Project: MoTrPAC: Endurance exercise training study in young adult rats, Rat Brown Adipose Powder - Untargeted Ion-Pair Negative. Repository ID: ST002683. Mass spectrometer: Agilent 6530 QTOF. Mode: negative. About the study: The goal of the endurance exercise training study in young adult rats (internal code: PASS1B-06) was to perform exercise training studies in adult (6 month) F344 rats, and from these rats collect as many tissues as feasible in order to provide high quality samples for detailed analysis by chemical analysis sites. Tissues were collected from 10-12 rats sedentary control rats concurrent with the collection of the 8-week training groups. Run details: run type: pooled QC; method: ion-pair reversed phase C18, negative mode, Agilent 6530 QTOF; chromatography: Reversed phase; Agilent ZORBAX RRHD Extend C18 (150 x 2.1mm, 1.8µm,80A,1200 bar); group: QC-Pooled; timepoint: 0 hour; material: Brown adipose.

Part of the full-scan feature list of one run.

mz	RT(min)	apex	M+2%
130.940	14.10	1.1e4	-
512.260	14.14	5.6e3	-
534.238	14.14	3.9e3	-
1135.000	14.14	3.6e3	-
966.992	14.14	2.4e3	-
1166.025	14.14	2.3e3	-
1174.996	14.15	4.2e3	-
1062.992	14.15	3.3e3	-
1106.996	14.15	3.2e3	-
1108.993	14.15	3.1e3	-
1042.983	14.15	2.6e3	-
295.122	14.15	2.4e3	-
911.719	14.17	1.1e4	-
996.692	14.17	1.0e4	-
1166.639	14.17	7.6e3	-
1038.986	14.17	3.8e3	-
1118.994	14.17	3.4e3	-
1141.000	14.17	3.3e3	108
1074.995	14.17	3.1e3	-
954.991	14.17	2.4e3	-
944.991	14.17	2.3e3	-
968.982	14.17	2.2e3	-
956.986	14.17	2.1e3	-
350.183	14.19	7.1e3	-
868.021	14.19	4.0e3	-
1186.999	14.19	3.7e3	-
1188.994	14.19	3.6e3	-
1130.999	14.19	3.5e3	-
1164.999	14.19	3.5e3	-
1136.996	14.19	3.4e3	-
1114.993	14.19	3.3e3	-
1086.993	14.19	3.2e3	-
1100.995	14.19	3.2e3	-
1060.993	14.19	3.1e3	-
1080.991	14.19	3.1e3	-
467.264	14.19	2.8e3	-
1032.988	14.19	2.8e3	-
143.985	14.19	2.4e3	-
983.962	14.20	4.2e3	-
1102.994	14.20	3.6e3	-
544.252	14.20	3.6e3	-
694.924	14.20	3.5e3	-
1176.998	14.20	3.4e3	-
1184.998	14.20	3.4e3	-
1090.994	14.20	3.4e3	-
1076.993	14.20	3.2e3	-
1120.997	14.20	3.2e3	-
1034.988	14.20	3.0e3	-
131.938	14.20	2.5e3	-
992.986	14.20	2.3e3	-
564.268	14.22	9.0e3	-
553.274	14.22	4.1e3	-
1178.999	14.22	3.5e3	-
980.984	14.22	3.5e3	-
1180.999	14.22	3.4e3	-
1158.996	14.22	3.4e3	-
1168.996	14.22	3.4e3	-
1150.995	14.22	3.4e3	-
1196.999	14.22	3.4e3	-
1139.000	14.22	3.3e3	-
1126.995	14.22	3.2e3	-
1190.997	14.22	3.2e3	-
1082.994	14.22	3.2e3	-
1036.987	14.22	2.6e3	-
472.240	14.22	2.6e3	-
974.980	14.22	2.1e3	-
283.123	14.24	4.6e3	-
1104.994	14.24	3.7e3	-
1113.004	14.24	3.7e3	-
1096.991	14.24	3.6e3	-
1172.998	14.24	3.6e3	-
1160.996	14.24	3.5e3	-
1092.996	14.24	3.5e3	-
1128.997	14.24	3.4e3	-
1066.994	14.24	3.4e3	102
1156.998	14.24	3.4e3	-
1124.992	14.24	3.3e3	-
1026.991	14.24	3.1e3	-
1003.995	14.24	3.0e3	-
1048.992	14.24	2.8e3	103
415.332	14.24	2.8e3	-
1040.990	14.24	2.7e3	-
1014.991	14.24	2.5e3	-
910.966	14.24	2.3e3	-
918.981	14.24	2.2e3	-
1122.970	14.25	4.5e3	-
1104.006	14.25	3.9e3	-
1193.003	14.25	3.6e3	-
1110.999	14.25	3.5e3	-
1054.002	14.25	3.3e3	-
1016.993	14.25	2.9e3	-
1024.989	14.25	2.8e3	-
1020.992	14.25	2.7e3	-
1022.993	14.25	2.6e3	-
1000.986	14.25	2.5e3	-
986.987	14.25	2.4e3	-
938.987	14.25	2.3e3	-
958.986	14.25	2.2e3	-
293.198	14.27	6.9e3	-
316.907	14.27	6.8e3	-
484.254	14.27	4.1e3	-
1152.998	14.27	3.5e3	-
1146.992	14.27	3.5e3	-
1078.994	14.27	3.4e3	-
1144.996	14.27	3.3e3	-
1064.989	14.27	3.2e3	-
311.208	14.27	3.2e3	-
1028.989	14.27	3.1e3	-
1058.991	14.27	3.0e3	-
1094.014	14.27	2.9e3	-
1052.991	14.27	2.9e3	-
1078.009	14.27	2.8e3	-
1030.993	14.27	2.7e3	-
998.984	14.27	2.7e3	-
1018.992	14.27	2.5e3	-
825.981	14.27	2.2e3	-
1081.666	14.29	8.6e3	-
295.214	14.29	7.1e3	-
434.267	14.29	6.1e3	-
231.933	14.29	5.6e3	-
1088.987	14.29	3.7e3	-
332.174	14.29	3.6e3	-
1140.007	14.29	3.5e3	-
1166.997	14.29	3.5e3	-
1132.998	14.29	3.4e3	-
1098.003	14.29	3.4e3	-
1132.011	14.29	3.4e3	-
1027.998	14.29	3.3e3	-
1084.002	14.29	3.2e3	-
1094.993	14.29	3.1e3	-
1005.998	14.29	3.0e3	-
996.987	14.29	2.8e3	-
1004.988	14.29	2.6e3	101
1002.991	14.29	2.5e3	-
933.997	14.29	2.5e3	-
972.980	14.29	2.4e3	-
994.990	14.29	2.4e3	-
932.984	14.29	2.4e3	-
771.149	14.29	2.2e3	-
516.229	14.29	2.2e3	-
911.988	14.29	2.1e3	-
976.974	14.29	2.1e3	-
1154.999	14.30	3.8e3	-
1182.995	14.30	3.5e3	-
1195.001	14.30	3.5e3	-
1140.992	14.30	3.4e3	-
1023.995	14.30	3.4e3	-
1044.989	14.30	3.3e3	-
1171.002	14.30	3.3e3	-
1162.999	14.30	3.3e3	-
1068.993	14.30	3.2e3	100
1158.009	14.30	3.0e3	-
1046.992	14.30	3.0e3	-
468.264	14.30	2.9e3	-
1012.988	14.30	2.8e3	-
1008.992	14.30	2.7e3	-
948.983	14.30	2.5e3	-
941.997	14.30	2.2e3	-
401.881	14.32	1.1e4	-
952.994	14.32	5.2e3	-
1148.008	14.32	3.4e3	93
1188.009	14.32	3.3e3	-
1025.998	14.32	3.2e3	-
1194.995	14.32	3.2e3	-
1072.003	14.32	3.2e3	-
1088.007	14.32	3.2e3	-
1056.992	14.32	3.1e3	-
1064.002	14.32	3.0e3	-
456.288	14.32	2.8e3	-
984.984	14.32	2.4e3	-
266.201	14.34	5.2e3	-
1080.005	14.34	3.7e3	-
1198.011	14.34	3.5e3	-
1176.012	14.34	3.4e3	-
1128.011	14.34	3.3e3	-
1182.013	14.34	3.2e3	-
1001.997	14.34	3.2e3	-
1042.000	14.34	3.1e3	-
1036.004	14.34	3.0e3	-
329.193	14.34	2.9e3	-
1020.000	14.34	2.7e3	-
927.991	14.34	2.3e3	104
924.985	14.34	2.1e3	-
376.200	14.35	6.3e3	-
572.286	14.35	5.1e3	-
744.922	14.35	4.5e3	-
1018.001	14.35	3.7e3	-
1066.003	14.35	3.7e3	-
1124.001	14.35	3.5e3	-
1152.009	14.35	3.4e3	-
1076.006	14.35	3.4e3	-
1108.005	14.35	3.3e3	-
1166.007	14.35	3.3e3	-
1194.011	14.35	3.2e3	-
1052.002	14.35	3.2e3	-
1126.006	14.35	3.2e3	-
1138.008	14.35	3.2e3	-
1188.014	14.35	3.1e3	103
1106.006	14.35	3.1e3	-
1114.008	14.35	3.1e3	-
1136.011	14.35	3.1e3	-
1060.002	14.35	3.1e3	-
989.998	14.35	3.0e3	-
1022.002	14.35	2.9e3	-
998.002	14.35	2.7e3	97
995.992	14.35	2.6e3	-
538.275	14.37	5.3e3	-
1074.003	14.37	3.9e3	-
560.258	14.37	3.8e3	-
1122.004	14.37	3.7e3	-
1032.001	14.37	3.7e3	-
1156.010	14.37	3.7e3	-
1058.004	14.37	3.5e3	-
1168.011	14.37	3.5e3	-
1102.004	14.37	3.4e3	-
1186.012	14.37	3.3e3	-
1184.009	14.37	3.2e3	-
1146.012	14.37	3.2e3	-
1172.009	14.37	3.1e3	-
1082.003	14.37	3.1e3	-
1077.999	14.37	3.1e3	-
1160.010	14.37	3.0e3	-
993.997	14.37	3.0e3	-
1094.002	14.37	2.9e3	-
969.996	14.37	2.7e3	-
974.985	14.37	2.2e3	-
435.085	14.39	8.0e3	-
605.031	14.39	7.2e3	-
520.058	14.39	6.3e3	-
307.145	14.39	4.9e3	-
690.006	14.39	4.8e3	-
774.981	14.39	4.4e3	-
1061.997	14.39	3.5e3	-
1118.006	14.39	3.4e3	-
1136.002	14.39	3.4e3	-
1120.007	14.39	3.3e3	-
1039.998	14.39	3.2e3	-
1134.007	14.39	3.1e3	-
1046.003	14.39	3.0e3	-
1178.010	14.39	2.9e3	-
981.989	14.39	2.8e3	-
937.992	14.39	2.6e3	-
955.995	14.39	2.6e3	-
961.996	14.39	2.5e3	-
1065.001	14.39	2.3e3	-
945.991	14.39	2.3e3	-
1095.106	14.39	2.2e3	-
472.308	14.39	2.2e3	-
567.293	14.40	4.4e3	-
1110.007	14.40	3.6e3	-
1092.000	14.40	3.5e3	-
1029.998	14.40	3.3e3	-
1116.006	14.40	3.2e3	-
1016.002	14.40	3.2e3	-
973.994	14.40	3.0e3	-
1011.998	14.40	2.9e3	-
586.304	14.40	2.8e3	-
840.188	14.40	2.8e3	-
925.161	14.40	2.7e3	-
985.998	14.40	2.6e3	-
1062.977	14.40	2.4e3	-
963.996	14.40	2.3e3	-
309.141	14.42	5.4e3	-
553.067	14.42	5.1e3	-
983.976	14.42	4.3e3	-
440.142	14.42	4.1e3	-
1192.011	14.42	3.6e3	-
977.992	14.42	3.4e3	-
1174.013	14.42	3.4e3	-
1144.009	14.42	3.3e3	-
987.996	14.42	3.0e3	-
1056.001	14.42	3.0e3	-
1048.000	14.42	2.9e3	-
1013.997	14.42	2.7e3	-
965.995	14.42	2.5e3	-
957.994	14.42	2.5e3	-
967.994	14.42	2.3e3	-
1035.001	14.42	2.1e3	-
358.191	14.44	7.6e3	-
979.981	14.44	7.3e3	-
503.295	14.44	6.3e3	-
1009.996	14.44	3.2e3	-
1007.998	14.44	3.1e3	-
949.991	14.44	2.8e3	-
951.995	14.44	2.7e3	-
648.311	14.44	2.4e3	-
947.995	14.44	2.3e3	-
1033.004	14.44	2.1e3	-
891.963	14.45	9.4e3	25
787.219	14.45	7.5e3	-
617.271	14.45	7.3e3	-
702.245	14.45	6.5e3	-
1042.140	14.45	5.4e3	-
520.268	14.45	5.3e3	-
379.141	14.45	4.5e3	-
1127.114	14.45	4.2e3	35
1100.003	14.45	3.7e3	-
1162.009	14.45	3.4e3	-
1044.001	14.45	2.9e3	-
948.237	14.45	2.5e3	-
929.986	14.45	2.2e3	-
976.940	14.47	8.1e3	-
957.167	14.47	7.9e3	-
872.192	14.47	6.8e3	27
595.289	14.47	5.2e3	-
1146.885	14.47	5.1e3	-
1154.005	14.47	3.2e3	-
1112.007	14.47	3.2e3	-
1034.002	14.47	3.2e3	-
1170.009	14.47	3.1e3	-
946.001	14.47	2.3e3	-
504.365	14.47	2.2e3	-
554.065	14.47	2.2e3	-
1061.912	14.49	6.4e3	-
1092.007	14.49	3.0e3	-
959.995	14.49	2.6e3	-
943.995	14.49	2.2e3	-
389.293	14.50	6.4e3	-
794.923	14.50	4.9e3	-
472.321	14.50	4.5e3	-
975.996	14.50	2.9e3	-
1197.009	14.50	2.4e3	-
402.217	14.52	6.8e3	-
62.984	14.52	2.4e3	-
388.232	14.54	6.4e3	-
291.187	14.54	3.2e3	-
1122.984	14.54	2.8e3	-
808.572	14.55	8.2e3	-
564.294	14.55	7.4e3	-
295.219	14.55	4.4e3	-
1146.002	14.55	2.7e3	-
402.281	14.55	2.5e3	-
756.224	14.55	2.1e3	-
581.313	14.57	5.3e3	-
283.229	14.57	4.4e3	-
419.169	14.57	2.8e3	-
1049.989	14.57	2.4e3	-
683.236	14.59	1.0e4	-
768.210	14.59	4.9e3	-
853.184	14.59	4.5e3	-
1160.912	14.59	3.6e3	-
283.253	14.59	2.8e3	-
938.159	14.59	2.7e3	-
1184.005	14.59	2.7e3	-
570.309	14.59	2.6e3	-
974.256	14.59	2.4e3	-
529.314	14.60	6.2e3	-
990.965	14.60	5.4e3	-
489.349	14.60	5.0e3	-
494.278	14.60	4.0e3	-
408.208	14.60	3.0e3	-
573.353	14.60	2.6e3	-
991.981	14.60	2.5e3	-
1198.020	14.60	2.5e3	-
821.010	14.62	1.1e4	-
745.445	14.62	1.0e4	-
505.330	14.62	9.1e3	-
227.195	14.62	9.0e3	-
518.253	14.62	7.1e3	-
767.426	14.62	5.0e3	-
280.147	14.62	4.3e3	-
1075.946	14.62	4.2e3	-
527.311	14.62	3.9e3	-
688.205	14.62	3.3e3	-
905.985	14.64	7.9e3	-
279.155	14.64	7.1e3	-
844.923	14.64	5.6e3	-
809.574	14.64	5.1e3	-
374.155	14.64	3.2e3	-
754.500	14.64	3.1e3	-
1149.407	14.64	2.7e3	-
900.234	14.65	9.9e3	21
985.208	14.65	8.4e3	25
824.530	14.65	5.5e3	-
1155.160	14.65	4.9e3	-
363.178	14.65	4.2e3	-
611.361	14.65	3.9e3	-
483.112	14.65	3.1e3	-
979.460	14.65	3.0e3	-
100.931	14.65	2.6e3	-
730.598	14.65	2.3e3	-
1090.009	14.65	2.2e3	-
478.135	14.65	2.2e3	-
378.222	14.67	8.5e3	-
393.161	14.67	8.5e3	-
323.160	14.67	6.4e3	-
1070.184	14.67	5.8e3	26
115.917	14.67	2.6e3	-
603.294	14.69	4.5e3	-
280.153	14.69	3.5e3	-
494.318	14.69	3.0e3	-
526.310	14.72	4.7e3	-
1075.965	14.72	3.7e3	-
529.280	14.74	9.6e3	-
397.218	14.74	8.1e3	-
555.291	14.74	3.8e3	-
810.572	14.74	2.6e3	-
580.298	14.74	2.2e3	-
567.342	14.75	6.4e3	-
953.427	14.75	5.2e3	-
